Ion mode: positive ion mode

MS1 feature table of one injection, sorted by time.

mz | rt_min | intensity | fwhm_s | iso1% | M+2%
241.889 | 6.98 | 1.2e1 | 5 | - | -
130.969 | 6.99 | 4.6e1 | 8 | - | -
497.146 | 6.99 | 4.2e1 | 4 | - | -
169.982 | 6.99 | 1.5e1 | 5 | - | -
652.236 | 7.00 | 1.1e1 | 2 | - | -
258.893 | 7.02 | 1.2e1 | 3 | - | -
809.227 | 7.02 | 1.2e1 | 5 | - | -
201.016 | 7.03 | 2.2e1 | 6 | - | -
557.173 | 7.04 | 2.8e1 | 5 | - | -
498.157 | 7.04 | 1.4e1 | 5 | - | -
185.987 | 7.04 | 1.2e1 | 4 | - | -
100.509 | 7.05 | 2.0e1 | 10 | - | -
172.000 | 7.05 | 1.3e1 | 8 | - | -
143.962 | 7.06 | 1.7e1 | 7 | - | -
714.081 | 7.06 | 1.3e1 | 5 | - | -
171.994 | 7.06 | 1.2e1 | 5 | - | -
112.964 | 7.06 | 1.1e1 | 4 | - | -
497.155 | 7.07 | 4.5e1 | 6 | - | -
713.226 | 7.09 | 2.5e1 | 5 | - | -
235.179 | 7.09 | 2.1e1 | 6 | - | -
330.076 | 7.09 | 1.8e1 | 5 | - | -
374.289 | 7.09 | 2.6e1 | 2 | - | -
360.281 | 7.10 | 3.9e1 | 3 | - | -
267.072 | 7.10 | 2.6e1 | 4 | - | -
709.372 | 7.10 | 1.7e1 | 3 | - | -
487.347 | 7.10 | 1.2e1 | 6 | - | -
708.365 | 7.11 | 1.9e1 | 3 | - | -
692.358 | 7.11 | 1.8e1 | 4 | - | -
715.371 | 7.12 | 3.7e1 | 4 | - | -
764.300 | 7.12 | 1.5e1 | 7 | - | -
159.120 | 7.13 | 2.6e1 | 9 | - | -
387.145 | 7.13 | 2.6e1 | 5 | - | -
110.022 | 7.13 | 2.0e1 | 6 | - | -
267.078 | 7.14 | 3.2e1 | 3 | - | -
384.165 | 7.14 | 2.5e1 | 7 | - | -
159.972 | 7.16 | 1.6e1 | 6 | - | -
163.043 | 7.16 | 1.5e1 | 8 | - | -
425.160 | 7.16 | 1.1e1 | 4 | - | -
360.287 | 7.18 | 5.0e1 | 8 | - | -
128.956 | 7.18 | 4.0e1 | 9 | - | -
133.106 | 7.19 | 2.4e1 | 4 | - | -
257.195 | 7.20 | 3.7e1 | 12 | - | -
150.138 | 7.20 | 1.2e1 | 5 | - | -
177.132 | 7.20 | 3.5e1 | 10 | - | -
367.195 | 7.20 | 3.0e1 | 6 | - | -
159.124 | 7.20 | 2.4e1 | 4 | - | -
111.983 | 7.20 | 1.4e1 | 3 | - | -
328.270 | 7.20 | 1.3e1 | 4 | - | -
239.185 | 7.20 | 1.2e1 | 4 | - | -
487.354 | 7.20 | 1.1e1 | 5 | - | -
307.094 | 7.21 | 4.2e1 | 5 | - | -
387.159 | 7.21 | 2.9e1 | 7 | - | -
679.446 | 7.21 | 2.5e1 | 4 | - | -
708.374 | 7.21 | 2.4e1 | 5 | - | -
362.148 | 7.21 | 1.6e1 | 8 | - | -
171.107 | 7.21 | 1.6e1 | 4 | - | -
1091.518 | 7.21 | 1.3e1 | 6 | - | -
213.156 | 7.22 | 3.7e1 | 4 | - | -
267.075 | 7.22 | 3.3e1 | 3 | - | -
235.173 | 7.23 | 3.2e1 | 10 | - | -
557.167 | 7.23 | 2.4e1 | 9 | - | -
100.511 | 7.23 | 1.7e1 | 2 | - | -
661.296 | 7.24 | 1.6e1 | 7 | - | -
361.271 | 7.24 | 1.3e1 | 3 | - | -
497.151 | 7.26 | 4.1e1 | 9 | - | -
315.246 | 7.26 | 1.2e1 | 3 | - | -
158.008 | 7.28 | 1.7e1 | 9 | - | -
145.931 | 7.28 | 1.0e1 | 3 | - | -
186.965 | 7.29 | 3.5e1 | 5 | - | -
102.093 | 7.29 | 2.4e1 | 47 | - | -
171.996 | 7.30 | 1.3e1 | 11 | - | -
128.954 | 7.31 | 5.0e1 | 16 | - | -
169.980 | 7.31 | 1.3e1 | 13 | - | -
201.014 | 7.33 | 2.2e1 | 4 | - | -
155.004 | 7.34 | 3.5e1 | 5 | - | -
110.018 | 7.35 | 1.8e1 | 6 | - | -
185.985 | 7.37 | 1.6e1 | 5 | - | -
127.046 | 7.37 | 1.0e1 | 5 | - | -
115.967 | 7.38 | 2.3e1 | 18 | - | -
111.985 | 7.39 | 1.5e1 | 5 | - | -
100.512 | 7.40 | 1.8e1 | 8 | - | -
102.096 | 7.41 | 1.9e1 | 5 | - | -
112.961 | 7.43 | 1.5e1 | 11 | - | -
110.020 | 7.45 | 2.5e1 | 15 | - | -
111.982 | 7.45 | 2.3e1 | 3 | - | -
396.235 | 7.45 | 1.9e1 | 5 | - | -
285.065 | 7.47 | 1.4e1 | 3 | - | -
143.965 | 7.47 | 1.2e1 | 4 | - | -
130.969 | 7.48 | 4.8e1 | 32 | - | -
362.298 | 7.50 | 3.5e1 | 5 | - | -
130.972 | 7.53 | 4.6e1 | 12 | - | -
716.409 | 7.53 | 4.2e1 | 5 | - | -
267.075 | 7.53 | 3.2e1 | 4 | - | -
177.132 | 7.53 | 2.9e1 | 3 | - | -
323.088 | 7.53 | 4.6e1 | 6 | - | -
196.146 | 7.53 | 2.5e1 | 14 | - | -
123.114 | 7.53 | 1.1e1 | 5 | - | -
362.303 | 7.54 | 3.5e1 | 9 | - | -
151.117 | 7.54 | 1.4e1 | 3 | - | -
159.122 | 7.55 | 3.1e1 | 11 | - | -
135.125 | 7.55 | 1.2e1 | 4 | - | -
325.103 | 7.56 | 1.4e1 | 4 | - | -
612.303 | 7.57 | 5.4e1 | 7 | - | -
213.155 | 7.57 | 3.6e1 | 4 | - | -
389.171 | 7.57 | 1.9e1 | 3 | - | -
266.066 | 7.58 | 5.1e1 | 9 | - | -
147.122 | 7.58 | 4.3e1 | 6 | - | -
367.164 | 7.58 | 1.9e1 | 4 | - | -
183.144 | 7.59 | 1.3e1 | 3 | - | -
716.419 | 7.59 | 3.7e1 | 3 | - | -
111.985 | 7.59 | 1.5e1 | 5 | - | -
167.148 | 7.59 | 1.5e1 | 4 | - | -
113.100 | 7.60 | 1.1e1 | 3 | - | -
278.224 | 7.61 | 3.7e1 | 10 | - | -
426.184 | 7.61 | 2.2e1 | 7 | - | -
865.389 | 7.61 | 2.0e1 | 7 | - | -
109.106 | 7.61 | 1.9e1 | 2 | - | -
487.248 | 7.61 | 1.9e1 | 2 | - | -
280.099 | 7.62 | 2.9e1 | 3 | - | -
348.282 | 7.63 | 3.2e1 | 6 | - | -
237.150 | 7.63 | 2.4e1 | 4 | - | -
310.102 | 7.63 | 2.4e1 | 5 | - | -
105.072 | 7.63 | 1.9e1 | 5 | - | -
480.231 | 7.64 | 3.8e1 | 4 | - | -
866.406 | 7.64 | 2.1e1 | 3 | - | -
155.005 | 7.64 | 2.1e1 | 3 | - | -
779.313 | 7.64 | 1.3e1 | 4 | - | -
177.130 | 7.64 | 3.1e1 | 6 | - | -
507.373 | 7.64 | 1.9e1 | 5 | - | -
151.111 | 7.64 | 1.3e1 | 7 | - | -
867.381 | 7.64 | 1.2e1 | 6 | - | -
603.324 | 7.65 | 3.5e1 | 5 | - | -
186.963 | 7.65 | 2.6e1 | 8 | - | -
389.170 | 7.65 | 2.1e1 | 4 | - | -
982.474 | 7.65 | 1.5e1 | 4 | - | -
387.177 | 7.66 | 5.9e1 | 12 | - | -
213.155 | 7.66 | 4.6e1 | 5 | - | -
719.416 | 7.66 | 4.5e1 | 5 | - | -
683.478 | 7.66 | 2.1e1 | 4 | - | -
604.338 | 7.66 | 1.5e1 | 4 | - | -
581.173 | 7.66 | 1.1e1 | 5 | - | -
354.248 | 7.67 | 3.1e1 | 5 | - | -
596.319 | 7.67 | 3.0e1 | 5 | - | -
167.146 | 7.67 | 2.5e1 | 3 | - | -
386.177 | 7.67 | 2.5e1 | 6 | - | -
597.338 | 7.67 | 2.3e1 | 4 | - | -
552.338 | 7.67 | 1.8e1 | 4 | - | -
366.154 | 7.68 | 5.8e1 | 3 | - | -
133.105 | 7.68 | 4.8e1 | 12 | - | -
110.020 | 7.68 | 2.1e1 | 8 | - | -
384.179 | 7.68 | 1.4e1 | 8 | - | -
125.099 | 7.68 | 1.1e1 | 3 | - | -
121.104 | 7.70 | 2.9e1 | 12 | - | -
135.120 | 7.70 | 4.5e1 | 11 | - | -
167.149 | 7.70 | 1.5e1 | 4 | - | -
486.250 | 7.71 | 1.5e1 | 4 | - | -
280.097 | 7.72 | 2.3e1 | 3 | - | -
109.104 | 7.72 | 1.2e1 | 6 | - | -
163.143 | 7.73 | 1.1e1 | 4 | - | -
237.155 | 7.74 | 2.9e1 | 8 | - | -
762.310 | 7.74 | 1.3e1 | 5 | - | -
169.986 | 7.74 | 1.2e1 | 8 | - | -
273.090 | 7.75 | 4.3e1 | 5 | - | -
198.162 | 7.75 | 2.3e1 | 5 | - | -
119.088 | 7.75 | 4.7e1 | 13 | - | -
273.084 | 7.75 | 4.7e1 | 6 | - | -
487.243 | 7.75 | 4.6e1 | 4 | - | -
105.073 | 7.75 | 2.6e1 | 4 | - | -
107.088 | 7.75 | 1.9e1 | 3 | - | -
102.095 | 7.75 | 1.7e1 | 4 | - | -
272.104 | 7.75 | 1.4e1 | 7 | - | -
268.085 | 7.76 | 4.0e1 | 9 | - | -
749.306 | 7.76 | 4.0e1 | 5 | - | -
480.247 | 7.76 | 3.2e1 | 6 | - | -
237.150 | 7.76 | 2.7e1 | 5 | - | -
752.318 | 7.76 | 2.3e1 | 4 | - | -
162.142 | 7.77 | 6.0e1 | 12 | - | -
137.135 | 7.77 | 3.6e1 | 12 | - | -
277.098 | 7.77 | 1.9e1 | 5 | - | -
552.332 | 7.78 | 2.6e1 | 10 | - | -
275.205 | 7.78 | 1.1e1 | 2 | - | -
115.970 | 7.79 | 1.4e1 | 5 | - | -
143.971 | 7.80 | 1.5e1 | 4 | - | -
128.956 | 7.81 | 3.6e1 | 13 | - | -
139.991 | 7.82 | 2.0e1 | 6 | - | -
679.282 | 7.83 | 2.2e1 | 3 | - | -
185.988 | 7.84 | 1.6e1 | 4 | - | -
171.998 | 7.84 | 1.3e1 | 9 | - | -
128.953 | 7.85 | 4.5e1 | 3 | - | -
607.315 | 7.85 | 2.6e1 | 7 | - | -
102.090 | 7.85 | 1.4e1 | 4 | - | -
531.306 | 7.86 | 5.2e1 | 15 | - | -
169.986 | 7.86 | 1.7e1 | 5 | - | -
115.966 | 7.86 | 1.9e1 | 8 | - | -
186.965 | 7.87 | 4.5e1 | 4 | - | -
636.250 | 7.87 | 2.6e1 | 5 | - | -
293.225 | 7.87 | 1.7e1 | 7 | - | -
608.316 | 7.87 | 1.2e1 | 4 | - | -
130.972 | 7.88 | 4.7e1 | 19 | - | -
547.290 | 7.88 | 2.7e1 | 6 | - | -
